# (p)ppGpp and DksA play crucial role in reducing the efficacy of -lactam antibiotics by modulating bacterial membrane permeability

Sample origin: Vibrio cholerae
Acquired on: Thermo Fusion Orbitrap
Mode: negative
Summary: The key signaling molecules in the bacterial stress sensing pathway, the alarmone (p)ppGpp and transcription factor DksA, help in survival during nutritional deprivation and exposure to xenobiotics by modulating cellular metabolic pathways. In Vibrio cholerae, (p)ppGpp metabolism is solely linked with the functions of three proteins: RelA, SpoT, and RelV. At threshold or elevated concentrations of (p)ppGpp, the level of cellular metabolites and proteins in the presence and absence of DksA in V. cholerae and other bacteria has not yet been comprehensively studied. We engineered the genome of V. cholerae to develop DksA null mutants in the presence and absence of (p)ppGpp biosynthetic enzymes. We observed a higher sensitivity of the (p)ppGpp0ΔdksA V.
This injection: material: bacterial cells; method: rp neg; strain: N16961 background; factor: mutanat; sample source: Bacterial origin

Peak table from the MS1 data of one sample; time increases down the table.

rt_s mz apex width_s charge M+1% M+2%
698 343.0000 6.6e3 83 - - -
698 307.0026 6.5e3 18 - - -
698 437.0041 6.1e3 11 - - -
698 430.9957 6.0e3 14 - - -
698 236.9793 6.0e3 27 - - -
698 234.9837 6.0e3 20 - - -
698 329.0038 5.4e3 16 - - -
698 168.9917 5.3e3 11 - - -
698 220.9843 4.7e3 20 - - -
700 574.4228 2.3e4 7 - - -
700 660.3694 1.3e4 9 - - -
700 250.9950 1.3e4 94 - - -
700 351.0090 1.2e4 117 - - -
700 236.9993 1.0e4 67 - - -
700 212.9792 9.4e3 71 - - -
700 319.0387 7.4e3 91 - - -
700 183.0074 6.9e3 21 - - -
700 173.0819 6.3e3 67 - - -
700 317.0033 5.9e3 32 - - -
700 331.0024 5.9e3 14 - - -
700 631.0030 5.7e3 20 - - -
700 461.0050 4.7e3 14 - - -
702 702.5084 2.6e4 46 1 50 -
702 102.9318 1.4e4 55 - - -
702 224.9957 1.2e4 55 - - -
702 293.1759 1.1e4 21 - - -
702 272.9806 1.0e4 53 - - -
702 128.9967 9.5e3 60 - - -
702 204.9929 8.2e3 69 - - -
702 103.0035 6.8e3 73 - - -
704 130.9835 3.4e4 50 - - -
704 159.0074 1.6e4 110 - - -
704 212.9956 1.5e4 59 - - -
704 200.9981 1.2e4 78 - - -
704 283.0013 1.1e4 92 - - -
704 367.0199 1.0e4 43 - - -
704 304.9868 9.6e3 108 - - -
704 424.1779 9.0e3 12 - - -
704 114.9896 8.6e3 48 - - -
704 150.9986 8.6e3 64 - - -
704 130.9288 8.1e3 60 - - -
704 207.0050 7.9e3 75 - - -
704 92.9955 6.9e3 34 - - -
704 145.0869 6.4e3 12 - - -
704 790.4207 6.1e3 7 - - -
704 221.0043 5.8e3 13 - - -
704 401.0419 5.6e3 20 - - -
705 183.0662 3.5e4 157 - - -
705 159.9792 2.5e4 46 - - -
705 773.4712 2.5e4 20 1 38 -
705 117.9189 2.3e4 60 - - -
705 761.4593 2.2e4 20 - - -
705 746.4522 2.1e4 25 1 45 34
705 82.9540 2.1e4 39 - - -
705 577.2762 2.0e4 11 - - -
705 168.9893 1.8e4 78 - - -
705 133.9234 1.7e4 62 - - -
705 254.9899 1.4e4 44 - - -
705 222.9836 1.4e4 75 - - -
705 139.0763 1.3e4 32 - - -
705 735.4822 1.3e4 43 - - -
705 300.9920 1.1e4 123 - - -
705 789.4808 1.0e4 12 - - -
705 190.9937 1.0e4 107 - - -
705 253.1447 9.7e3 105 - - -
705 743.4875 9.0e3 23 - - -
705 235.0000 8.5e3 20 - - -
705 188.9980 8.3e3 107 - - -
705 469.1579 7.6e3 18 - - -
705 844.5122 7.6e3 21 - - -
705 784.5065 7.6e3 18 - - -
705 731.4874 7.3e3 39 - - -
705 388.9855 6.1e3 46 - - -
705 204.9894 6.1e3 32 - - -
705 262.9762 5.2e3 25 - - -
707 180.9893 2.3e4 105 - - -
707 128.9496 2.1e4 52 - - -
707 759.5185 2.0e4 23 1 41 -
707 162.9987 1.3e4 103 - - -
707 230.9862 9.6e3 96 - - -
707 892.4553 6.9e3 14 - - -
707 814.4372 6.7e3 14 - - -
709 114.9339 2.0e4 80 - - -
709 129.9362 1.6e4 71 - - -
709 192.9894 1.5e4 132 - - -
709 118.9924 1.3e4 53 - - -
709 718.5298 9.7e3 14 - - -
709 850.4832 9.7e3 11 - - -
709 242.9863 7.1e3 67 - - -
709 186.9987 6.6e3 92 - - -
711 788.4781 2.9e4 21 - - -
711 844.4665 2.8e4 12 1 44 -
711 886.4383 2.7e4 16 1 43 -
711 777.5040 1.3e4 12 1 50 -
711 132.9424 1.3e4 62 - - -
711 762.4621 1.2e4 16 - - -
711 170.8708 1.2e4 21 - - -
711 855.4625 1.1e4 20 - - -
711 114.9896 9.9e3 25 - - -
711 954.4258 9.7e3 12 - - -
711 828.4881 7.2e3 9 - - -
711 84.9510 6.7e3 32 - - -
711 823.4301 6.6e3 7 - - -
711 145.9234 6.6e3 69 - - -
712 98.9390 2.2e4 64 - - -
712 849.4454 2.1e4 16 1 49 -
712 800.4570 2.1e4 27 - - -
712 785.4592 1.3e4 27 1 52 -
712 215.8685 1.2e4 23 - - -
712 912.4544 1.2e4 12 - - -
712 418.8946 1.0e4 14 - - -
712 455.1425 1.0e4 16 - - -
712 260.9023 9.8e3 20 - - -
712 441.1269 9.3e3 14 - - -
712 91.0139 8.8e3 37 - - -
712 126.8808 8.6e3 18 - - -
712 410.1621 8.4e3 14 - - -
712 150.9467 6.9e3 29 - - -
714 160.9763 3.6e4 41 - - -
714 294.8854 3.4e4 16 - - -
714 434.8721 3.1e4 12 - - -
714 356.9241 2.7e4 23 - - -
714 362.8728 2.0e4 16 - - -
714 218.9824 1.6e4 25 - - -
714 797.4384 1.6e4 27 1 50 -
714 519.8498 1.5e4 14 - - -
714 278.9078 1.3e4 18 - - -
714 308.9072 1.3e4 14 - - -
714 167.9317 1.2e4 27 - - -
714 296.8824 1.1e4 14 - - -
714 486.8819 1.1e4 16 - - -
714 554.8696 1.1e4 18 - - -
714 172.8679 1.0e4 11 - - -
714 813.4697 1.0e4 25 - - -
714 279.8668 9.9e3 20 - - -
714 207.8368 9.7e3 14 - - -
714 917.4328 9.5e3 11 - - -
714 320.8866 9.4e3 34 - - -
714 451.8623 9.2e3 11 - - -
714 205.8397 9.2e3 18 - - -
714 136.9322 7.6e3 30 - - -
714 700.8048 7.6e3 11 - - -
714 901.5217 6.8e3 12 - - -
714 332.8764 6.7e3 18 - - -
714 243.8901 6.7e3 16 - - -
714 246.8866 5.8e3 16 - - -
716 138.8690 3.3e4 14 - - -
716 156.9296 2.5e4 35 - - -
716 899.5065 1.7e4 21 1 40 -
716 302.8994 1.3e4 29 - - -
716 154.8984 1.1e4 14 - - -
716 318.8520 9.6e3 12 - - -
716 396.1462 8.4e3 14 - - -
716 320.8489 8.3e3 25 - - -
716 432.8573 8.1e3 16 - - -
716 322.8869 7.7e3 25 - - -
716 346.8953 7.1e3 14 - - -
718 138.8707 2.6e4 14 - - -
718 182.8588 2.6e4 18 - - -
718 638.8346 2.3e4 18 - - -
718 328.8807 2.1e4 19 - - -
718 871.4751 2.1e4 21 1 41 -
718 158.9284 1.9e4 29 - - -
718 199.8510 1.8e4 14 - - -
718 184.8578 1.7e4 16 - - -
718 234.9119 1.7e4 27 - - -
718 148.9496 1.7e4 46 - - -
718 233.8612 1.3e4 18 - - -
718 201.8481 1.3e4 14 - - -
718 587.8371 1.2e4 16 - - -
718 365.1405 1.1e4 32 - - -
718 560.8184 1.0e4 16 - - -
718 469.2843 9.7e3 14 - - -
718 773.4382 9.4e3 21 - - -
718 311.8755 8.9e3 14 - - -
718 163.8973 8.3e3 39 - - -
718 386.8394 7.5e3 14 - - -
718 286.9699 7.0e3 34 - - -
718 201.8893 7.0e3 14 - - -
718 222.8860 6.0e3 9 - - -
720 181.9174 3.2e4 23 - - -
720 457.8794 2.9e4 21 - - -
720 873.4911 2.7e4 25 1 40 -
720 430.8603 2.4e4 16 - - -
720 305.9267 2.2e4 23 - - -
720 188.8939 2.1e4 23 - - -
720 424.9115 2.0e4 29 - - -
720 498.8478 1.8e4 16 - - -
720 187.8610 1.8e4 19 - - -
720 317.8925 1.8e4 27 - - -
720 190.8908 1.7e4 23 - - -
720 140.8678 1.6e4 18 - - -
720 110.9428 1.6e4 30 - - -
720 338.8941 1.6e4 21 - - -
720 706.8220 1.4e4 13 - - -
720 183.9145 1.3e4 20 - - -
720 826.4728 1.3e4 23 - - -
720 144.9039 1.3e4 20 - - -
720 246.9366 1.2e4 25 - - -
720 330.8777 1.1e4 21 - - -
720 336.8946 1.0e4 23 - - -
720 447.8505 9.0e3 23 - - -
720 256.8814 8.5e3 21 - - -
720 464.8556 7.9e3 16 - - -
720 192.8896 7.7e3 20 - - -
720 322.9169 7.6e3 13 - - -
720 379.8630 7.1e3 18 - - -
720 205.8840 6.8e3 14 - - -
720 290.8736 6.7e3 30 - - -
720 628.8055 6.4e3 12 - - -
720 218.9345 6.4e3 36 - - -
720 655.8246 6.3e3 18 - - -
720 456.8239 5.2e3 20 - - -
721 121.9439 3.4e4 34 - - -
721 199.8490 2.1e4 14 - - -
721 266.9103 1.9e4 30 - - -
721 182.8609 1.8e4 16 - - -
721 524.8503 1.6e4 23 - - -
721 456.8626 1.5e4 23 - - -
721 249.9050 1.4e4 29 - - -
721 566.8350 1.4e4 20 - - -
721 276.9240 1.3e4 25 - - -
721 268.9071 1.3e4 28 - - -
721 344.9115 1.2e4 28 - - -
721 225.9267 1.1e4 41 - - -
721 396.8682 1.0e4 20 - - -
721 146.9009 9.7e3 21 - - -
721 194.9243 9.1e3 78 - - -
721 586.8206 8.6e3 18 - - -
721 515.8380 8.4e3 21 - - -
721 358.8611 7.4e3 23 - - -
721 441.9019 7.1e3 20 - - -
721 388.8747 7.1e3 28 - - -
721 218.9884 5.8e3 11 - - -
723 525.8667 2.2e4 25 - - -
723 644.8514 2.1e4 27 - - -
723 545.2290 2.1e4 27 1 34 -
723 243.9563 2.1e4 43 - - -
723 202.9184 2.0e4 28 - - -
723 334.8978 1.9e4 25 - - -
723 571.2447 1.7e4 28 - - -
723 216.9372 1.2e4 44 - - -
723 627.2813 1.2e4 12 2 51 -
723 613.2656 1.2e4 18 - - -
723 404.8821 1.1e4 28 - - -
723 712.8388 1.0e4 28 - - -
723 387.1146 1.0e4 76 - - -
723 198.9316 9.5e3 39 - - -
723 392.8565 9.1e3 27 - - -
723 373.9143 8.4e3 27 - - -
723 319.8895 7.4e3 39 - - -
723 216.9220 7.4e3 27 - - -
723 248.0802 7.2e3 20 - - -
723 622.8570 6.3e3 16 - - -
723 390.8744 6.0e3 28 - - -
723 609.8278 5.8e3 27 - - -
723 316.8755 5.1e3 34 - - -
725 463.8962 2.8e4 39 - - -
725 370.8869 1.5e4 36 - - -
725 592.8379 1.4e4 32 - - -
725 155.0097 1.3e4 94 - - -
725 453.8675 1.2e4 34 - - -
725 384.8633 9.4e3 37 - - -
725 560.8865 9.1e3 21 3 61 -
725 634.8228 9.1e3 23 - - -
725 284.9248 8.9e3 36 - - -
725 394.8533 8.5e3 20 - - -
725 270.9060 8.3e3 23 - - -
725 541.8404 8.2e3 23 - - -
725 112.9397 7.9e3 35 - - -
725 661.8417 7.7e3 16 - - -
725 583.8256 7.0e3 27 - - -
725 438.8742 6.4e3 28 - - -
725 696.7939 5.3e3 16 - - -
725 401.8534 4.9e3 46 - - -
727 362.9410 3.1e4 36 - - -
727 200.9195 2.7e4 28 - - -
727 614.2735 2.3e4 20 2 68 -
727 385.8800 1.7e4 34 - - -
727 185.9112 1.5e4 32 - - -
727 411.8824 1.4e4 39 - - -
727 162.9398 1.4e4 34 - - -
727 311.9438 1.4e4 37 - - -
727 593.8542 1.3e4 27 - - -
727 492.8990 1.2e4 32 - - -
727 406.8813 1.2e4 23 - - -
727 326.8658 7.4e3 25 - - -
727 473.8526 7.3e3 25 - - -
727 589.8426 6.8e3 18 - - -
727 387.8770 6.7e3 25 - - -
727 339.8777 6.6e3 30 - - -
729 294.9536 3.5e4 52 - - -
729 436.8772 1.9e4 36 - - -
729 402.8852 1.9e4 30 - - -
729 240.9288 1.5e4 50 - - -
729 147.9628 1.4e4 67 - - -
729 412.8991 1.2e4 36 - - -
729 479.8700 1.2e4 27 - - -
729 324.8689 1.0e4 28 - - -
729 660.8254 9.8e3 25 - - -
729 615.8452 9.6e3 36 - - -
729 520.8387 9.3e3 25 - - -
729 480.8864 8.9e3 27 - - -
729 521.8549 8.2e3 32 - - -
729 260.9164 7.6e3 41 - - -
729 228.9030 6.9e3 35 - - -
729 548.8738 6.5e3 36 - - -
729 613.7673 6.5e3 9 - - -
729 184.9159 5.2e3 46 - - -
729 354.9573 5.1e3 18 - - -
729 426.8484 5.0e3 12 - - -
729 656.8134 4.8e3 23 - - -
729 364.9386 4.8e3 23 - - -
729 470.8727 4.6e3 25 - - -
729 413.8812 4.5e3 16 - - -
730 462.8800 2.2e4 30 - - -
730 157.0117 2.1e4 71 - - -
730 174.0020 1.9e4 59 - - -
730 504.8647 1.5e4 36 - - -
730 379.9311 1.4e4 41 - - -
730 231.8958 5.8e3 11 - - -
732 582.8811 2.1e4 39 - - -
732 170.9442 1.1e4 64 - - -
732 452.8510 8.4e3 18 - - -
732 239.9875 7.8e3 20 - - -
732 254.9058 6.7e3 44 - - -
732 728.8129 6.2e3 14 - - -
732 475.8585 6.1e3 28 - - -
732 667.8587 5.5e3 41 - - -
732 650.7964 5.4e3 12 - - -
732 91.2348 5.3e3 7 - - -
732 447.9187 4.8e3 34 - - -
732 90.7730 4.4e3 14 - - -
732 628.8740 4.3e3 18 - - -
734 394.8920 2.7e4 46 - - -
734 530.8673 2.0e4 30 - - -
734 531.8837 1.7e4 41 - - -
734 599.8713 1.5e4 34 - - -
734 349.9122 1.3e4 39 - - -
734 442.8940 1.3e4 50 - - -
734 417.8997 1.2e4 41 - - -
734 650.8686 1.2e4 37 - - -
734 547.8576 1.0e4 34 - - -
734 430.9285 8.0e3 44 - - -
734 322.8933 7.8e3 41 - - -
734 588.8261 7.5e3 20 - - -
734 145.9496 7.0e3 50 - - -
734 498.9161 6.8e3 25 - - -
734 604.8721 6.6e3 46 - - -
734 537.8288 5.8e3 16 - - -
736 306.9193 3.3e4 52 - - -
736 391.8969 1.1e4 44 - - -
736 325.9065 7.9e3 43 - - -
736 296.8905 7.8e3 34 - - -
736 390.8808 6.4e3 35 - - -
736 369.9023 4.6e3 21 - - -
736 146.9439 4.2e3 44 - - -
736 224.9992 4.1e3 23 - - -
737 264.9346 2.1e4 43 - - -
737 308.9164 1.2e4 39 - - -
737 572.8521 1.2e4 34 - - -
737 328.9039 1.0e4 53 - - -
737 459.8845 7.5e3 60 - - -
737 113.0000 7.0e3 18 - - -
737 640.8399 6.8e3 34 - - -
737 376.9038 6.0e3 57 - - -
737 464.8784 5.4e3 27 - - -
737 447.9098 5.1e3 23 - - -
737 298.8876 4.9e3 41 - - -
737 364.8780 4.3e3 23 - - -
737 614.8283 4.2e3 23 - - -
737 595.8596 4.0e3 41 - - -
739 323.9095 1.9e4 59 - - -
739 332.9221 1.9e4 34 - - -
739 255.9220 1.5e4 53 - - -
739 396.8912 9.5e3 41 - - -
739 666.8425 8.9e3 34 - - -
739 281.9248 6.6e3 41 - - -
739 339.8834 6.1e3 39 - - -
739 526.8558 6.0e3 28 - - -
739 610.6300 5.7e3 27 - - -
739 218.9635 3.4e3 37 - - -
741 374.9067 1.7e4 53 - - -
741 400.9095 1.5e4 37 - - -
741 598.8550 1.3e4 32 - - -
741 536.8845 1.2e4 35 - - -
741 91.0141 1.2e4 19 - - -
741 509.8893 6.0e3 32 - - -
741 366.9025 5.4e3 12 - - -
741 269.2125 5.0e3 30 - - -
741 317.8306 4.0e3 11 - - -
741 502.8773 3.7e3 9 - - -
741 179.0349 3.1e3 14 - - -
743 468.8970 1.7e4 37 - - -
743 520.9104 1.6e4 55 - - -
743 204.9568 1.0e4 50 - - -
743 352.9123 8.4e3 43 - - -
743 578.8692 6.0e3 37 - - -
743 131.9799 4.8e3 23 - - -
743 91.2347 4.5e3 25 - - -
